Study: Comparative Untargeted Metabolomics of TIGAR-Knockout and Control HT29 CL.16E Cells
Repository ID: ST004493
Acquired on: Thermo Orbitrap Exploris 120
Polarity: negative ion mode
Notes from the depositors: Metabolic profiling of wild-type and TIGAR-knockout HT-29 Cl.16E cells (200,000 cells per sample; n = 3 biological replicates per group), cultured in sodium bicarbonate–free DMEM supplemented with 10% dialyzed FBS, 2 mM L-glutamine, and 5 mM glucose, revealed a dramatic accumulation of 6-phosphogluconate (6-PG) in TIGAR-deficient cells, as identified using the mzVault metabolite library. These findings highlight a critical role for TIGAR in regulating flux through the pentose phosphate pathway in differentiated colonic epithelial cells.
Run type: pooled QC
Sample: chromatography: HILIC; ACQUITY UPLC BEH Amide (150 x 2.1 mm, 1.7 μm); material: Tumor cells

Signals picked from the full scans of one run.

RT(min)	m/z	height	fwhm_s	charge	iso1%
2.06	79.018	1.0e5	11	-	-
2.06	78.919	9.5e4	13	-	-
2.06	94.981	5.9e5	1	-	-
2.06	72.993	2.4e5	2	-	-
2.06	79.957	2.1e5	4	-	-
2.06	112.004	1.1e5	42	-	-
2.07	141.938	2.0e5	11	-	-
2.07	83.025	1.1e5	10	-	-
2.07	135.939	1.1e5	11	-	-
2.08	118.016	1.6e5	4	-	-
2.08	95.976	1.2e5	5	-	-
2.08	96.020	2.9e5	26	-	-
2.08	112.999	1.4e5	5	-	-
2.09	109.942	8.3e5	2	-	-
2.09	108.032	1.4e5	25	-	-
2.09	98.949	1.1e5	4	-	-
2.09	80.917	9.9e4	4	-	-
2.09	73.041	1.1e5	12	-	-
2.10	134.047	5.6e5	14	-	-
2.10	89.024	1.2e5	7	-	-
2.10	96.922	4.9e5	7	-	-
2.10	111.937	3.3e5	3	-	-
2.10	123.902	2.9e5	10	-	-
2.10	70.946	2.6e5	8	-	-
2.10	92.025	1.3e5	3	-	-
2.10	104.013	8.6e4	17	-	-
2.12	111.031	1.4e5	1	-	-
2.12	101.036	3.1e5	8	-	-
2.13	72.943	2.1e5	9	-	-
2.13	80.965	1.5e5	6	-	-
2.13	98.025	1.1e5	9	-	-
2.13	99.009	5.7e5	11	-	-
2.13	135.042	3.5e5	5	-	-
2.13	111.937	3.4e5	2	-	-
2.13	79.957	1.9e5	5	-	-
2.13	84.009	1.3e5	20	-	-
2.13	152.002	9.6e4	68	-	-
2.14	111.020	1.2e5	15	-	-
2.14	130.059	3.1e5	4	-	-
2.14	136.942	2.5e5	80	-	-
